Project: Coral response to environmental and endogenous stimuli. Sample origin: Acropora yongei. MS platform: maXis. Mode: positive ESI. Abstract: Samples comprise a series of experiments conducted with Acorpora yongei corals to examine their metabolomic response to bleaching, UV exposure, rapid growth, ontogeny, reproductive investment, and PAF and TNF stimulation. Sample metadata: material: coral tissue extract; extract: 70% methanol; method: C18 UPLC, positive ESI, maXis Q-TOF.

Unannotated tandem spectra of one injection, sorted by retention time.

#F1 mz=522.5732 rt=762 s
107.047 78
129.997 66
139.150 42
140.957 64
141.129 69
158.956 51
165.063 49
200.952 94
226.946 100
228.950 44
249.064 60
249.910 52
250.921 59
251.018 75
253.097 74
262.227 81
265.963 52
268.862 41
270.277 70
270.324 74
271.315 49
278.007 76
280.228 51
332.916 58
345.306 66
350.220 64
353.153 69
362.929 39
435.279 39
454.159 48
517.671 41
520.373 51
520.560 33
521.000 46

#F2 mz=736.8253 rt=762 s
90.977 8
108.946 9
158.965 42
160.965 8
226.950 100
227.218 10
294.935 10
298.033 13
310.909 11
362.925 31
362.986 10
363.925 9
378.907 12
381.301 10
399.169 8
430.911 38
472.887 8
498.889 41
500.898 10
504.243 9
524.613 9
537.916 9
547.415 8
559.852 10
561.483 11
566.883 28
567.881 8
583.880 8
605.946 8
634.870 32
635.852 10
673.561 9
694.826 13
702.869 16
703.883 11
734.538 12

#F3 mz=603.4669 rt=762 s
129.128 12
129.985 10
150.129 12
158.961 49
197.970 20
200.954 11
226.950 100
228.947 8
230.053 9
230.932 10
232.053 10
250.177 9
263.192 10
265.962 31
277.218 12
294.939 11
313.022 13
328.926 10
329.244 11
343.231 13
347.290 11
361.306 22
364.930 11
366.902 10
403.323 10
418.364 10
420.892 10
430.923 10
435.270 12
442.378 9
447.374 15
450.363 9
486.368 9
531.267 11
534.096 13
601.628 14

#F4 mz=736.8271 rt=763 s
150.127 14
158.964 23
226.949 100
228.956 13
294.934 14
310.917 9
333.945 12
335.219 13
362.926 34
394.274 14
394.891 21
420.889 10
421.890 13
430.913 71
430.968 9
430.997 17
431.916 13
432.903 11
463.299 10
463.372 11
464.997 11
472.888 12
498.895 36
499.889 10
504.847 10
510.066 10
530.857 12
563.130 11
566.896 13
601.087 16
603.500 10
634.877 24
676.872 11
700.040 17
702.859 18
704.909 11

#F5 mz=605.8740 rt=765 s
129.985 13
158.965 15
197.975 13
200.952 100
207.126 9
216.929 11
222.157 12
226.949 48
227.952 13
232.900 9
240.065 13
242.927 13
261.105 12
264.923 13
265.961 33
266.954 11
277.216 16
307.153 9
310.935 17
319.250 9
325.874 9
335.059 14
336.929 29
362.919 10
379.901 13
385.246 10
425.187 9
431.002 11
431.345 9
433.347 18
437.188 15
462.384 9
469.329 9
477.326 9
527.486 12
603.406 12

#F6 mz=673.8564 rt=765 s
120.986 14
129.988 18
158.963 29
197.975 14
200.950 81
223.125 18
226.951 100
230.930 12
242.924 20
265.962 70
266.974 21
267.968 14
268.955 13
294.933 13
305.255 12
310.910 14
336.925 84
354.045 13
362.920 20
363.921 16
401.925 16
402.230 14
404.923 25
417.947 19
430.917 16
437.196 11
447.900 23
469.920 16
473.434 14
505.873 12
511.902 13
598.466 14
608.537 14
614.532 14
626.833 16
627.484 13

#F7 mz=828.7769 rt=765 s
158.964 32
164.088 18
197.981 13
200.954 23
216.923 17
226.951 100
265.960 15
294.939 15
322.205 10
336.927 15
351.171 16
352.890 32
354.894 12
362.931 13
379.913 11
393.301 10
409.217 14
420.878 16
421.890 11
422.875 17
430.914 38
430.945 14
431.899 12
443.876 11
469.937 15
488.870 19
502.869 12
541.894 11
545.492 14
558.198 12
558.861 11
571.469 11
623.265 12
623.549 11
638.869 12
750.757 12

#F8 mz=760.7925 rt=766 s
158.964 17
193.080 17
209.076 20
216.919 32
218.924 14
226.953 100
227.952 17
266.965 15
271.983 19
276.931 16
294.937 15
336.932 26
354.902 15
355.264 18
362.927 44
404.912 24
419.320 16
420.877 46
421.981 14
422.271 19
422.899 16
430.905 22
431.942 19
435.896 15
447.342 16
469.908 15
472.900 16
491.373 17
503.392 14
509.304 16
540.888 15
540.918 21
556.871 17
638.885 18
707.821 14
744.897 16

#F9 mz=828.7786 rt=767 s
158.959 17
165.079 16
200.946 14
216.935 19
223.096 15
226.952 100
235.050 15
258.891 13
265.962 16
267.961 15
294.939 14
338.943 14
352.892 14
355.913 17
362.923 15
362.976 15
380.927 13
420.885 36
421.883 23
430.919 22
447.910 18
459.394 16
486.926 17
540.884 27
556.869 23
558.876 17
621.430 13
682.218 15
692.832 13
702.873 15
706.868 16
760.556 13
760.820 13
774.821 13
808.676 18
826.742 15

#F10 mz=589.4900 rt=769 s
140.955 28
158.966 58
160.966 26
165.090 27
165.139 38
190.925 16
199.964 21
200.951 100
216.915 19
226.951 77
227.955 26
229.762 16
265.968 33
268.946 22
280.254 35
336.923 22
337.923 21
366.886 24
378.915 23
384.857 31
385.177 20
388.964 19
397.202 15
404.914 20
421.803 18
433.379 19
434.880 23
454.180 20
502.878 23
557.495 23
569.485 24
581.560 18
586.475 29
587.431 22
587.501 78
587.539 72

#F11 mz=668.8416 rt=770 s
158.965 12
181.121 17
226.951 100
287.933 13
294.941 27
362.927 93
363.926 18
394.890 11
396.886 11
420.888 11
422.890 11
423.870 10
430.915 90
431.935 12
442.927 11
463.145 14
485.438 10
498.896 44
499.907 16
523.466 15
532.879 13
533.122 10
566.902 26
566.972 11
570.888 11
582.867 14
601.488 13
602.406 12
603.510 11
634.890 41
638.862 13
642.177 11
654.820 10
666.608 11
666.716 10
667.168 14

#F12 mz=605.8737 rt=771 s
158.965 17
174.934 13
197.980 9
200.952 100
201.950 13
226.952 31
227.959 13
234.898 11
235.127 10
242.922 13
249.151 12
265.962 47
268.934 16
291.231 13
292.908 11
294.928 11
310.923 17
336.926 20
347.291 11
353.120 12
362.924 13
403.359 12
418.324 10
430.919 15
433.326 9
433.357 16
446.898 9
448.368 12
469.337 15
475.370 11
489.388 13
511.933 11
542.885 10
571.316 12
585.484 14
588.541 10

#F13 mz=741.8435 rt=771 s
129.993 14
158.959 31
200.951 74
226.950 100
227.956 19
235.124 16
242.922 15
244.922 15
265.967 28
267.972 18
268.962 19
294.932 14
298.978 16
330.979 15
334.967 14
336.927 73
337.927 17
353.101 15
362.930 28
381.294 16
401.937 35
404.917 26
405.360 21
417.327 14
430.912 18
437.204 14
440.765 15
442.873 14
469.922 25
472.910 16
473.928 14
483.927 14
498.896 30
637.928 16
673.542 14
728.829 15

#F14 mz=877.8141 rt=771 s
179.028 20
200.953 16
226.952 100
228.955 15
242.930 22
252.148 16
294.936 17
333.123 18
336.919 23
342.140 18
353.097 17
362.923 17
379.904 17
401.938 59
402.931 13
403.943 13
405.300 14
412.843 14
430.913 31
441.312 17
447.895 17
469.928 38
472.902 29
472.983 20
498.907 29
499.909 16
517.246 17
537.899 20
540.891 19
566.899 14
567.887 15
608.899 25
673.904 18
702.856 14
776.804 17
874.733 15

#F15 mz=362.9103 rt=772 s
90.981 11
94.073 10
132.986 8
148.110 8
158.965 100
160.977 14
211.840 12
226.950 31
227.954 9
230.063 10
231.063 8
232.055 10
240.055 25
241.065 14
242.053 11
268.292 11
347.206 6
361.154 8

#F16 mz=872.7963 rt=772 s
158.965 17
200.950 12
202.987 8
226.952 100
227.957 10
294.937 15
319.083 15
347.140 11
351.253 12
352.892 10
362.928 32
363.928 11
413.260 8
419.502 9
430.920 47
431.916 14
469.950 10
498.895 18
515.886 13
534.945 9
538.938 9
556.863 8
566.906 9
598.827 11
634.903 16
649.923 10
666.844 16
668.378 10
702.862 20
766.506 9
770.850 9
809.888 10
838.821 9
855.849 8
869.820 8
870.907 9

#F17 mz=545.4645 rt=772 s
111.005 56
158.964 51
216.925 41
225.075 82
226.951 100
271.319 52
273.194 47
277.132 51
279.014 36
303.199 40
318.947 32
474.998 29
482.414 22
503.208 53
538.116 24
543.401 58
543.489 54

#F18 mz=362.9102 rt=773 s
90.982 11
125.019 13
158.963 100
163.069 15
179.068 12
218.278 12
226.952 48
230.059 49
232.063 7
234.070 13
236.797 7
237.122 13
240.055 27
240.094 9
241.008 11
242.058 10
281.062 10
303.240 11
317.194 8
328.288 14
361.180 9

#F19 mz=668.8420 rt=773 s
90.974 12
158.963 26
226.952 100
227.951 8
228.955 8
264.931 9
265.976 10
270.988 10
286.965 12
294.938 20
298.019 7
362.928 35
364.922 8
371.146 8
378.900 8
396.886 9
396.914 8
397.061 9
399.197 7
400.949 6
404.915 12
419.934 7
430.914 49
431.945 11
462.871 7
465.212 9
493.872 7
498.907 32
537.267 7
561.093 9
566.889 24
568.913 10
571.108 8
626.519 8
634.886 12
665.551 7

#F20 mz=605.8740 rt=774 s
121.033 14
129.981 15
158.962 42
197.974 22
200.954 100
216.945 14
226.952 62
239.968 14
242.921 16
243.936 18
251.125 14
265.962 54
266.963 14
291.239 17
305.101 16
309.112 12
335.280 13
336.922 30
341.261 12
362.927 17
366.910 16
378.939 18
430.922 13
446.908 13
447.375 14
447.408 13
448.327 23
448.391 22
527.824 13
552.579 16
556.868 13
574.838 12
603.384 14
603.425 14
603.515 13
604.352 18

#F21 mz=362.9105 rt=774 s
90.979 59
158.966 100
159.964 15
161.072 16
176.975 14
191.068 19
195.102 20
209.071 16
212.051 16
212.773 8
226.952 35
227.956 24
228.958 14
230.061 31
231.067 12
232.056 45
240.056 34
240.266 22
241.057 20
242.049 20
244.876 8
259.876 10
263.139 19
359.000 8
361.168 16
361.217 21

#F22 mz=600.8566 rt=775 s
136.116 7
158.963 36
200.949 8
201.955 8
215.096 6
226.952 100
228.964 8
236.157 7
242.914 6
262.081 7
294.938 16
302.980 7
326.904 6
328.889 7
354.894 6
361.181 6
362.926 18
363.935 6
363.964 9
394.878 10
394.917 7
396.881 6
400.956 7
429.893 7
430.915 44
435.212 7
437.286 8
447.883 9
465.206 6
466.233 7
498.906 17
499.001 8
500.009 6
502.881 7
569.918 8
598.911 7

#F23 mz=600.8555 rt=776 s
136.116 7
158.963 10
174.936 7
200.956 9
226.951 100
227.951 7
242.923 7
250.097 5
259.923 5
270.980 7
294.942 10
326.910 6
336.260 6
336.933 9
351.669 5
362.929 32
363.934 7
376.991 5
388.892 5
396.845 7
397.237 5
401.042 5
430.909 45
431.911 6
432.913 5
434.916 7
471.869 6
498.893 11
502.871 5
519.401 5
525.971 6
532.050 6
566.886 6
570.858 5
596.060 6
598.872 6

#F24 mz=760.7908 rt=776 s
90.976 13
129.095 13
158.964 37
184.068 11
191.026 12
216.920 27
226.951 100
227.956 15
234.892 16
235.130 14
265.964 14
284.914 13
286.974 11
294.932 11
336.930 25
352.950 14
354.896 33
362.923 28
366.905 12
367.896 13
392.902 13
401.932 11
404.920 12
420.895 15
422.898 15
430.907 19
430.974 14
459.313 14
472.897 36
473.921 13
474.909 15
562.850 13
608.877 17
662.845 12
691.610 14
711.809 15

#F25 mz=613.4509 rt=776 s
150.130 6
180.960 7
191.067 7
226.950 9
247.958 6
255.931 6
256.961 5
265.970 6
269.998 6
270.057 8
281.942 6
300.859 7
326.871 7
330.855 8
336.921 14
348.976 8
352.894 8
404.902 7
409.129 8
464.004 8
471.156 6
514.591 7
538.390 6
543.366 8
545.489 100
545.566 7
546.494 31
547.042 6
547.492 8
550.506 8
561.194 7
578.352 9
585.467 6
585.506 8
611.321 8
611.636 6

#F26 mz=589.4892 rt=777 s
129.983 43
135.006 31
140.974 42
158.962 40
162.933 33
200.954 70
202.986 28
205.925 32
216.915 31
226.952 100
228.945 31
230.925 27
277.184 43
278.252 30
286.071 30
297.980 30
298.926 28
317.093 24
334.936 41
336.935 36
349.147 25
370.198 34
404.909 37
430.933 40
434.882 40
443.324 22
458.861 22
459.279 32
499.415 26
503.353 29
540.896 24
570.473 32
586.575 35
587.361 37
587.513 59
587.848 38

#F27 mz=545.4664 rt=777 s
146.998 87
158.964 84
200.951 69
216.926 60
218.921 87
231.051 44
231.930 54
262.938 65
269.941 41
270.972 68
275.955 51
300.910 81
304.188 88
316.288 79
319.219 51
321.256 100
336.913 53
341.167 81
345.256 54
349.164 65
373.193 97
390.896 75
413.200 90
417.296 79
427.374 57
472.565 56
497.422 56
539.493 50
543.351 78
543.464 72

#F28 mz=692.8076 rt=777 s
134.996 12
158.964 13
173.075 11
200.954 32
216.920 29
218.921 15
226.950 100
227.954 21
270.972 18
281.941 12
282.948 16
294.936 15
301.097 15
306.261 9
307.251 15
320.254 10
336.917 24
336.982 29
352.894 20
362.928 10
366.858 9
404.911 9
420.880 11
423.905 12
430.910 10
451.261 12
472.899 9
489.412 12
497.178 10
498.888 9
508.926 10
519.427 10
535.447 10
548.438 11
560.556 13
622.824 13

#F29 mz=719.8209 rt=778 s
158.964 38
200.952 10
226.105 8
226.951 100
227.951 8
242.926 27
242.969 11
243.942 10
265.961 10
296.018 12
311.931 12
336.922 10
362.926 12
378.328 9
378.921 10
379.921 11
401.939 16
430.922 14
431.920 10
445.391 9
446.891 13
447.925 14
449.255 8
464.269 9
465.204 9
469.938 9
486.984 9
506.312 8
527.893 13
545.473 13
546.475 10
566.893 8
574.452 9
618.500 9
648.584 9
684.965 11

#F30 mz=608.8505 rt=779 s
129.986 15
132.987 11
158.966 17
172.107 16
176.974 11
197.972 17
200.951 100
216.920 13
226.952 50
227.954 28
228.953 15
232.909 12
242.922 15
243.943 13
265.961 17
269.960 18
270.000 13
270.979 12
316.946 10
326.024 11
336.922 33
353.345 19
362.935 19
378.885 12
379.916 10
380.894 16
404.914 16
440.840 11
472.901 14
486.404 11
514.909 10
514.950 15
545.485 14
547.327 13
594.387 13
606.675 14
